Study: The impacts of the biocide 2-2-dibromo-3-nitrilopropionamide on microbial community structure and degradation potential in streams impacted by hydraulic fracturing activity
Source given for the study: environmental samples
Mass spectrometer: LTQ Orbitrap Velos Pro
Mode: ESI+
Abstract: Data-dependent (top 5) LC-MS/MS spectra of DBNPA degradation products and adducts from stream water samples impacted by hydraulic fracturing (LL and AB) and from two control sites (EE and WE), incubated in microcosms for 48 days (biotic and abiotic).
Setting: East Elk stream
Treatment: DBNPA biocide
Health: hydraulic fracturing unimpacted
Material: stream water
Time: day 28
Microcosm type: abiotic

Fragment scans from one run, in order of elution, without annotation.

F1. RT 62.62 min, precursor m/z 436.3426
Mass | Rel. Int.
:-: | :-:
209.165 | 26
210.149 | 22
210.168 | 11
211.152 | 7
226.191 | 55
227.195 | 26
228.159 | 4
309.254 | 3
326.281 | 3
335.244 | 6
336.228 | 100
337.232 | 81
417.322 | 30
418.326 | 35
436.336 | 8

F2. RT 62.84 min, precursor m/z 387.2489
Mass | Rel. Int.
:-: | :-:
227.175 | 2
337.212 | 26
355.223 | 30
369.080 | 3
369.238 | 100

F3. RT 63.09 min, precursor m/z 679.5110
Mass | Rel. Int.
:-: | :-:
209.166 | 3
326.282 | 4
336.230 | 6
337.214 | 2
435.336 | 16
436.320 | 5
452.362 | 8
453.346 | 4
552.452 | 2
562.399 | 6
569.478 | 3
643.495 | 6
661.505 | 83
662.509 | 23
679.515 | 100

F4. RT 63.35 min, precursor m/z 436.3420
Mass | Rel. Int.
:-: | :-:
182.154 | 3
209.165 | 23
210.149 | 18
210.168 | 8
211.152 | 5
226.191 | 50
227.195 | 16
228.159 | 4
309.254 | 3
326.280 | 3
335.244 | 5
336.228 | 100
337.231 | 60
417.322 | 31
418.326 | 27
436.336 | 7

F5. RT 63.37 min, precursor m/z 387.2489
Mass | Rel. Int.
:-: | :-:
227.175 | 2
337.212 | 25
355.223 | 30
369.080 | 3
369.238 | 100

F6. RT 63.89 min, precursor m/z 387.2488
Mass | Rel. Int.
:-: | :-:
227.175 | 3
337.212 | 25
355.223 | 28
369.080 | 2
369.238 | 100

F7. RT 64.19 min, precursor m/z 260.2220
Mass | Rel. Int.
:-: | :-:
88.076 | 26
106.086 | 100
199.169 | 93
242.139 | 4
242.211 | 11
243.142 | 4

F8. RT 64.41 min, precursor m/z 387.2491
Mass | Rel. Int.
:-: | :-:
227.175 | 2
337.212 | 25
355.223 | 29
369.080 | 2
369.238 | 100

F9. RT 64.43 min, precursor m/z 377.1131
Mass | Rel. Int.
:-: | :-:
321.051 | 11
331.071 | 17
349.082 | 100
377.113 | 35

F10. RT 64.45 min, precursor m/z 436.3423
Mass | Rel. Int.
:-: | :-:
182.154 | 2
209.165 | 21
210.149 | 17
210.168 | 6
211.152 | 5
226.191 | 52
227.195 | 14
228.159 | 4
309.253 | 3
326.280 | 3
335.244 | 5
336.228 | 100
337.232 | 49
417.322 | 31
418.326 | 23
436.336 | 9

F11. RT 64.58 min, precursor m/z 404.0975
Mass | Rel. Int.
:-: | :-:
107.881 | 6
212.240 | 7
284.266 | 35
284.852 | 6
285.266 | 7
322.683 | 6
338.211 | 6
339.216 | 10
340.220 | 7
341.025 | 7
341.231 | 11
359.059 | 24
359.170 | 38
370.243 | 10
371.245 | 100
372.247 | 45
386.088 | 9
395.278 | 17

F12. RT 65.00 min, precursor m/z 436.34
Mass | Rel. Int.
:-: | :-:
209.165 | 23
210.149 | 19
210.168 | 7
211.152 | 4
226.191 | 49
227.195 | 16
228.160 | 4
309.254 | 3
326.280 | 3
335.244 | 5
336.228 | 100
337.232 | 54
417.322 | 29
418.326 | 25
436.337 | 8

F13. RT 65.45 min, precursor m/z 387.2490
Mass | Rel. Int.
:-: | :-:
227.175 | 2
337.212 | 22
355.223 | 28
369.080 | 2
369.238 | 100

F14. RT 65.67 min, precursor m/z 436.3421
Mass | Rel. Int.
:-: | :-:
182.154 | 2
209.165 | 24
210.149 | 20
210.168 | 7
211.152 | 6
226.191 | 54
227.195 | 16
228.159 | 4
309.254 | 3
326.281 | 4
335.244 | 5
336.228 | 100
337.232 | 58
417.322 | 32
418.326 | 25
436.337 | 7

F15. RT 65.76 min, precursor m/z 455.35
Mass | Rel. Int.
:-: | :-:
209.165 | 23
210.149 | 4
210.168 | 22
211.152 | 4
211.171 | 2
226.191 | 7
227.195 | 6
336.228 | 6
337.232 | 18
338.234 | 6
418.326 | 5
419.329 | 3
435.333 | 6
436.336 | 86
437.339 | 100
455.350 | 22

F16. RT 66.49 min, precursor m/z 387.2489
Mass | Rel. Int.
:-: | :-:
227.175 | 3
337.212 | 25
355.223 | 29
369.080 | 3
369.238 | 100

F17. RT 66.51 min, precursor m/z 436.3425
Mass | Rel. Int.
:-: | :-:
182.154 | 2
209.165 | 25
210.149 | 21
210.168 | 9
211.152 | 7
226.191 | 55
227.195 | 23
228.159 | 4
309.254 | 3
325.296 | 2
326.280 | 3
335.244 | 5
336.228 | 100
337.232 | 78
417.322 | 28
418.326 | 34
436.336 | 11

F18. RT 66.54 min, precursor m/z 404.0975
Mass | Rel. Int.
:-: | :-:
101.027 | 6
113.988 | 5
143.166 | 5
183.866 | 5
212.106 | 5
216.044 | 6
272.853 | 5
283.263 | 28
284.267 | 100
285.269 | 12
307.689 | 5
311.676 | 5
340.221 | 8
359.060 | 17
370.241 | 8
371.245 | 40
372.247 | 38
395.276 | 13

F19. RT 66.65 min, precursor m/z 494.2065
Mass | Rel. Int.
:-: | :-:
393.087 | 12
449.099 | 34
449.150 | 100

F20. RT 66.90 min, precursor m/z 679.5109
Mass | Rel. Int.
:-: | :-:
209.166 | 4
226.193 | 2
326.282 | 5
336.230 | 9
435.336 | 22
436.320 | 5
452.363 | 10
453.346 | 5
552.452 | 3
562.400 | 7
569.479 | 4
643.495 | 6
661.506 | 100
662.509 | 40
663.514 | 2
679.516 | 99

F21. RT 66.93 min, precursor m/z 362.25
Mass | Rel. Int.
:-: | :-:
201.102 | 13
239.890 | 3
240.986 | 2
299.185 | 48
300.927 | 3
312.715 | 3
317.196 | 100
333.954 | 3
352.239 | 3

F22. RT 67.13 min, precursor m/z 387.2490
Mass | Rel. Int.
:-: | :-:
227.175 | 2
337.212 | 25
355.223 | 29
369.080 | 3
369.238 | 100

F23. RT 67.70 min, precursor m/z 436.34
Mass | Rel. Int.
:-: | :-:
182.154 | 3
209.165 | 21
210.149 | 20
210.168 | 7
211.152 | 5
226.191 | 55
227.195 | 17
228.159 | 5
309.254 | 3
326.281 | 3
335.244 | 5
336.228 | 100
337.232 | 56
417.323 | 30
418.326 | 29
436.337 | 8

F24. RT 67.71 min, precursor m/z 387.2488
Mass | Rel. Int.
:-: | :-:
227.175 | 2
337.212 | 27
355.223 | 30
369.080 | 3
369.238 | 100

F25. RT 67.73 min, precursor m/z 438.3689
Mass | Rel. Int.
:-: | :-:
202.050 | 4
393.311 | 11
394.140 | 13
394.314 | 100
395.067 | 3
412.074 | 4
412.096 | 15
413.086 | 2
422.113 | 19
422.170 | 7

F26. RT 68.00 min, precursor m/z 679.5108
Mass | Rel. Int.
:-: | :-:
209.166 | 3
326.282 | 4
336.230 | 7
337.214 | 1
435.336 | 18
436.320 | 4
436.338 | 3
452.363 | 8
453.346 | 4
562.399 | 5
569.479 | 3
643.495 | 5
644.499 | 2
661.506 | 72
662.509 | 31
663.513 | 3
679.515 | 100

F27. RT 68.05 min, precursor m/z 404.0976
Mass | Rel. Int.
:-: | :-:
283.222 | 8
283.263 | 34
284.267 | 100
285.269 | 24
339.218 | 8
341.196 | 8
341.230 | 8
359.059 | 23
371.245 | 43
372.247 | 43
373.092 | 33
374.095 | 24
386.069 | 11
386.084 | 10
386.236 | 11
388.115 | 66
389.119 | 41
395.279 | 12

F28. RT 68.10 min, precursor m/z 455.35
Mass | Rel. Int.
:-: | :-:
209.165 | 18
210.149 | 4
210.168 | 19
211.152 | 5
211.172 | 2
226.191 | 6
227.195 | 5
336.228 | 4
337.232 | 15
338.234 | 6
418.326 | 4
419.329 | 3
435.333 | 5
436.336 | 71
437.339 | 100
455.350 | 16

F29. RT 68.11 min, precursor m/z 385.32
Mass | Rel. Int.
:-: | :-:
165.830 | 2
175.003 | 3
193.138 | 3
234.178 | 16
243.147 | 3
284.186 | 4
303.204 | 3
314.712 | 5
324.327 | 4
334.728 | 42
335.229 | 10
335.730 | 3
350.065 | 6
353.207 | 4
357.059 | 5
367.063 | 3
367.092 | 12
368.077 | 100

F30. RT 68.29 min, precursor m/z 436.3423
Mass | Rel. Int.
:-: | :-:
182.154 | 3
209.165 | 26
210.149 | 22
210.168 | 9
211.152 | 6
226.191 | 54
227.195 | 21
228.160 | 5
309.253 | 3
326.280 | 3
335.244 | 5
336.228 | 100
337.232 | 70
417.322 | 30
418.326 | 33
436.336 | 11

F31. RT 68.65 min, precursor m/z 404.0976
Mass | Rel. Int.
:-: | :-:
202.103 | 6
222.168 | 7
267.228 | 6
271.246 | 6
283.263 | 26
284.267 | 100
285.271 | 16
341.046 | 6
344.812 | 7
359.059 | 30
371.245 | 51
372.247 | 45
373.092 | 37
374.095 | 20
386.069 | 11
388.115 | 85
389.118 | 50
395.279 | 10

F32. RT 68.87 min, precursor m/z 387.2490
Mass | Rel. Int.
:-: | :-:
227.175 | 3
337.212 | 26
355.223 | 30
369.238 | 100

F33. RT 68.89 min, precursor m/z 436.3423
Mass | Rel. Int.
:-: | :-:
182.154 | 3
209.165 | 25
210.149 | 23
210.168 | 11
211.152 | 6
226.191 | 55
227.195 | 23
228.159 | 5
309.254 | 2
326.281 | 3
335.244 | 5
336.228 | 100
337.232 | 87
417.322 | 30
418.326 | 36
436.336 | 10

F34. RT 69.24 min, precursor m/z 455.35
Mass | Rel. Int.
:-: | :-:
209.165 | 25
210.149 | 5
210.168 | 24
211.152 | 5
211.172 | 2
226.191 | 8
227.195 | 6
327.284 | 3
336.228 | 8
337.232 | 22
338.234 | 5
418.326 | 7
435.332 | 4
436.336 | 100
437.339 | 55
455.350 | 41

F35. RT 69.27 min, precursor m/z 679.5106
Mass | Rel. Int.
:-: | :-:
209.166 | 2
226.193 | 1
326.283 | 3
336.231 | 5
337.215 | 1
435.336 | 13
436.320 | 4
452.363 | 7
453.346 | 3
562.400 | 5
569.479 | 2
643.496 | 5
644.499 | 1
661.506 | 58
662.510 | 19
663.514 | 2
679.516 | 100

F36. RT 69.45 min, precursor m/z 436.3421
Mass | Rel. Int.
:-: | :-:
182.154 | 2
209.165 | 23
210.149 | 18
210.168 | 6
211.152 | 5
226.191 | 53
227.195 | 16
228.159 | 4
309.254 | 3
326.280 | 3
335.244 | 5
336.228 | 100
337.232 | 52
417.322 | 32
418.326 | 25
436.336 | 12

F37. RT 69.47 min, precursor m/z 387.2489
Mass | Rel. Int.
:-: | :-:
227.175 | 2
337.212 | 28
355.223 | 30
369.238 | 100

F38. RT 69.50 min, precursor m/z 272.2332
Mass | Rel. Int.
:-: | :-:
65.944 | 7
67.045 | 7
70.015 | 6
70.050 | 7
87.104 | 7
90.061 | 8
104.071 | 34
109.890 | 6
145.083 | 7
161.098 | 6
178.878 | 7
191.204 | 6
201.974 | 16
212.237 | 8
226.805 | 7
255.170 | 100
256.022 | 16
268.295 | 8

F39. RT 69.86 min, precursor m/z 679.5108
Mass | Rel. Int.
:-: | :-:
209.166 | 2
326.282 | 3
336.230 | 5
337.214 | 1
435.336 | 12
436.319 | 4
452.362 | 7
453.346 | 3
562.399 | 5
569.478 | 2
643.495 | 5
644.498 | 1
661.505 | 55
662.508 | 18
663.513 | 2
679.514 | 100

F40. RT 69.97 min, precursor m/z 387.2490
Mass | Rel. Int.
:-: | :-:
227.175 | 3
337.212 | 24
355.223 | 29
369.080 | 2
369.238 | 100

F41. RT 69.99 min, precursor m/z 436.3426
Mass | Rel. Int.
:-: | :-:
182.154 | 3
209.165 | 22
210.149 | 20
210.168 | 10
211.152 | 7
226.191 | 54
227.195 | 21
228.159 | 4
309.254 | 3
326.280 | 4
335.244 | 5
336.228 | 100
337.232 | 79
417.322 | 27
418.326 | 35
436.337 | 9

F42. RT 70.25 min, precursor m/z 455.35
Mass | Rel. Int.
:-: | :-:
209.165 | 24
210.149 | 5
210.168 | 25
211.152 | 4
211.171 | 3
226.192 | 7
227.195 | 6
327.284 | 2
336.229 | 7
337.232 | 19
338.235 | 7
418.326 | 6
419.329 | 4
435.333 | 6
436.337 | 87
437.339 | 100
455.350 | 24

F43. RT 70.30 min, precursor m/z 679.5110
Mass | Rel. Int.
:-: | :-:
209.166 | 5
226.193 | 2
326.282 | 5
336.230 | 9
337.214 | 2
435.335 | 22
436.319 | 5
452.362 | 10
453.346 | 5
552.451 | 3
562.399 | 7
569.478 | 3
643.494 | 6
661.505 | 100
662.508 | 40
679.515 | 86

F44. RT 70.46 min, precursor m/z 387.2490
Mass | Rel. Int.
:-: | :-:
227.175 | 2
337.212 | 24
355.223 | 29
369.080 | 2
369.238 | 100

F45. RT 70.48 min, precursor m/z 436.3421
Mass | Rel. Int.
:-: | :-:
182.154 | 2
209.165 | 22
210.149 | 16
210.168 | 7
211.152 | 5
226.191 | 48
227.195 | 14
228.159 | 4
309.253 | 3
326.280 | 3
335.245 | 5
336.228 | 100
337.232 | 56
417.323 | 30
418.326 | 24
436.337 | 7

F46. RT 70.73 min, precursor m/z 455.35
Mass | Rel. Int.
:-: | :-:
209.165 | 21
210.149 | 4
210.168 | 20
211.152 | 3
211.172 | 3
226.191 | 6
227.195 | 7
336.228 | 6
337.232 | 16
338.234 | 6
418.326 | 4
419.329 | 3
435.333 | 6
436.337 | 75
437.339 | 100
455.350 | 18

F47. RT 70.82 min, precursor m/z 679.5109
Mass | Rel. Int.
:-: | :-:
209.166 | 5
210.150 | 2
226.193 | 2
326.282 | 5
336.230 | 10
337.214 | 2
435.336 | 23
436.320 | 5
452.363 | 10
453.346 | 5
552.452 | 3
562.400 | 6
569.479 | 4
643.495 | 6
661.506 | 100
662.509 | 34
679.516 | 59

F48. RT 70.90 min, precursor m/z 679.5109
Mass | Rel. Int.
:-: | :-:
209.166 | 3
326.283 | 4
336.231 | 6
337.214 | 2
435.336 | 15
436.320 | 4
452.363 | 8
453.346 | 4
552.452 | 2
562.400 | 6
569.479 | 3
643.495 | 6
661.506 | 77
662.509 | 22
679.516 | 100

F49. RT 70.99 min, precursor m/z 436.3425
Mass | Rel. Int.
:-: | :-:
209.165 | 23
210.149 | 21
210.168 | 9
211.152 | 7
226.191 | 50
227.195 | 21
228.159 | 4
309.254 | 3
326.281 | 3
335.244 | 5
336.228 | 100
337.232 | 72
417.323 | 29
418.326 | 33
436.337 | 8

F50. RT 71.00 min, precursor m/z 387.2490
Mass | Rel. Int.
:-: | :-:
227.175 | 2
337.212 | 24
355.223 | 30
369.238 | 100

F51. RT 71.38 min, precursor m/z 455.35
Mass | Rel. Int.
:-: | :-:
209.165 | 24
210.149 | 5
210.168 | 24
211.152 | 5
211.172 | 4
226.192 | 7
227.195 | 8
327.284 | 2
336.228 | 6
337.232 | 22
338.234 | 7
344.310 | 2
418.326 | 6
419.329 | 3
435.333 | 5
436.337 | 91
437.339 | 100
455.350 | 26

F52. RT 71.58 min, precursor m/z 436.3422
Mass | Rel. Int.
:-: | :-:
209.165 | 21
210.149 | 17
210.168 | 5
211.152 | 3
226.191 | 49
227.195 | 11
228.159 | 4
309.253 | 3
326.280 | 3
335.244 | 5
336.228 | 100
337.231 | 38
417.322 | 32
418.326 | 17
436.336 | 16

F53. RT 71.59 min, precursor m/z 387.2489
Mass | Rel. Int.
:-: | :-:
227.175 | 2
337.212 | 26
355.223 | 30
369.238 | 100

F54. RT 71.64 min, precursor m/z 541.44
Mass | Rel. Int.
:-: | :-:
192.063 | 3
201.102 | 100
236.183 | 3
291.995 | 3
296.155 | 3
309.906 | 3
366.306 | 4
371.721 | 4
391.460 | 4
413.006 | 3
453.344 | 19
458.357 | 4
466.888 | 4
491.741 | 4
513.069 | 4
523.114 | 46
524.116 | 4

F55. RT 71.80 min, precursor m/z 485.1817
Mass | Rel. Int.
:-: | :-:
184.170 | 54
209.165 | 11
210.149 | 13
244.202 | 16
302.196 | 74
336.227 | 12
337.212 | 75
354.239 | 49
355.223 | 26
358.270 | 18
385.270 | 30
431.301 | 9
440.125 | 19
449.312 | 65
467.089 | 11
467.323 | 100
467.361 | 12
468.306 | 69

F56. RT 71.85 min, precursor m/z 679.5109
Mass | Rel. Int.
:-: | :-:
209.166 | 4
326.283 | 5
336.231 | 8
337.215 | 2
435.336 | 21
436.320 | 5
452.363 | 9
453.347 | 5
552.452 | 2
562.400 | 6
569.479 | 4
643.496 | 6
661.506 | 93
662.510 | 39
663.514 | 2
679.516 | 100

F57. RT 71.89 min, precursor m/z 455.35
Mass | Rel. Int.
:-: | :-:
209.165 | 26
210.149 | 4
210.168 | 27
211.152 | 6
211.172 | 3
226.191 | 9
227.195 | 8
327.284 | 2
336.228 | 7
337.232 | 24
338.234 | 8
418.326 | 6
419.329 | 3
435.333 | 5
436.337 | 100
437.339 | 95
455.350 | 31

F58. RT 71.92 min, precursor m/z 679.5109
Mass | Rel. Int.
:-: | :-:
209.166 | 2
326.282 | 3
336.230 | 5
337.214 | 1
435.335 | 12
436.319 | 4
452.362 | 7
453.345 | 3
562.399 | 5
569.478 | 2
643.495 | 4
644.498 | 1
661.505 | 53
662.508 | 17
663.512 | 2
679.514 | 100

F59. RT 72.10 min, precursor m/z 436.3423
Mass | Rel. Int.
:-: | :-:
209.165 | 26
210.149 | 21
210.168 | 11
211.152 | 7
226.191 | 56
227.195 | 22
228.159 | 5
309.253 | 4
326.280 | 4
335.244 | 5
336.228 | 100
337.231 | 80
417.322 | 28
418.326 | 34
436.337 | 10

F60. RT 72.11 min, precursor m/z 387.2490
Mass | Rel. Int.
:-: | :-:
227.175 | 2
337.212 | 24
355.223 | 30
369.238 | 100

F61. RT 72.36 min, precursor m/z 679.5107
Mass | Rel. Int.
:-: | :-:
209.166 | 4
326.282 | 4
336.230 | 8
435.336 | 21
436.320 | 5
452.363 | 9
453.346 | 5
552.452 | 2
562.399 | 6
569.479 | 3
643.495 | 6
661.506 | 91
662.509 | 37
663.513 | 2
679.515 | 100

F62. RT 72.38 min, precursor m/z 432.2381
Mass | Rel. Int.
:-: | :-:
249.112 | 6
267.123 | 100
369.169 | 6
387.090 | 8
387.178 | 43
387.197 | 27
414.079 | 3
418.087 | 4

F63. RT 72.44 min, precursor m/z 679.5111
Mass | Rel. Int.
:-: | :-:
209.166 | 3
326.282 | 4
336.230 | 7
337.214 | 2
435.336 | 16
436.320 | 4
452.363 | 8
453.346 | 4
552.452 | 2
562.400 | 5
569.478 | 3
643.495 | 6
661.506 | 82
662.509 | 24
679.515 | 100

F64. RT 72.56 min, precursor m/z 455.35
Mass | Rel. Int.
:-: | :-:
209.165 | 28
210.149 | 5
210.168 | 24
211.152 | 5
211.172 | 3
226.191 | 9
227.195 | 8
327.284 | 2
336.228 | 8
337.232 | 20
338.234 | 7
418.326 | 6
419.329 | 3
435.333 | 4
436.337 | 100
437.339 | 84
455.350 | 31

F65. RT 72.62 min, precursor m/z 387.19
Mass | Rel. Int.
:-: | :-:
331.130 | 100
337.212 | 11
355.223 | 10
369.238 | 38

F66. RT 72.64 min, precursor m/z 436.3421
Mass | Rel. Int.
:-: | :-:
182.154 | 3
209.165 | 23
210.149 | 19
210.168 | 6
211.152 | 5
226.191 | 52
227.195 | 15
228.160 | 4
326.280 | 3
335.244 | 5
336.228 | 100
337.232 | 50
417.323 | 31
418.326 | 22
436.337 | 13

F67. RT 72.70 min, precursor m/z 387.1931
Mass | Rel. Int.
:-: | :-:
331.131 | 6
332.134 | 17
337.212 | 9
338.216 | 19
355.223 | 17
356.226 | 26
369.238 | 52
370.242 | 100

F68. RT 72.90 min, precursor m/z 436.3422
Mass | Rel. Int.
:-: | :-:
209.165 | 19
210.149 | 13
210.168 | 23
211.152 | 13
211.171 | 5
226.191 | 34
227.195 | 51
228.198 | 13
229.161 | 6
233.962 | 4
336.229 | 21
337.232 | 90
338.234 | 100
392.285 | 5
410.074 | 4
418.326 | 23
419.329 | 54
436.337 | 24

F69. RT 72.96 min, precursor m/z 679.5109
Mass | Rel. Int.
:-: | :-:
209.166 | 4
326.283 | 4
336.231 | 8
337.215 | 2
435.336 | 20
436.320 | 5
452.363 | 9
453.346 | 5
552.452 | 2
562.400 | 6
569.479 | 3
643.496 | 6
661.506 | 88
662.509 | 36
663.514 | 2
679.516 | 100

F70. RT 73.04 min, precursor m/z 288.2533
Mass | Rel. Int.
:-: | :-:
88.076 | 15
106.086 | 84
227.201 | 100
270.243 | 15
288.253 | 3

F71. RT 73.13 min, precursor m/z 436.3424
Mass | Rel. Int.
:-: | :-:
182.154 | 3
209.165 | 25
210.149 | 20
210.168 | 9
211.152 | 6
226.191 | 54
227.195 | 20
228.160 | 4
309.254 | 3
326.280 | 4
335.244 | 5
336.228 | 100
337.232 | 74
417.323 | 30
418.326 | 34
436.337 | 10

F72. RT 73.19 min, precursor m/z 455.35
Mass | Rel. Int.
:-: | :-:
209.165 | 26
210.149 | 5
210.168 | 24
211.152 | 5
211.171 | 3
226.191 | 7
227.195 | 7
327.284 | 3
336.228 | 8
337.231 | 20
338.234 | 6
344.310 | 2
418.326 | 6
419.329 | 2
435.333 | 4
436.336 | 100
437.339 | 73
455.349 | 34

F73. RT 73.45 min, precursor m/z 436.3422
Mass | Rel. Int.
:-: | :-:
209.165 | 18
210.149 | 16
210.168 | 25
211.152 | 13
211.171 | 4
226.191 | 38
227.195 | 40
228.198 | 15
229.163 | 5
237.993 | 4
327.284 | 5
336.228 | 23
337.232 | 98
338.234 | 100
392.285 | 5
418.326 | 38
419.329 | 62
436.336 | 23

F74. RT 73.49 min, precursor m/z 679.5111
Mass | Rel. Int.
:-: | :-:
209.166 | 5
226.193 | 2
326.283 | 5
336.231 | 9
337.215 | 2
435.336 | 23
436.320 | 5
452.363 | 9
453.347 | 5
552.452 | 3
562.400 | 6
569.479 | 4
643.495 | 6
661.506 | 100
662.510 | 36
679.516 | 64
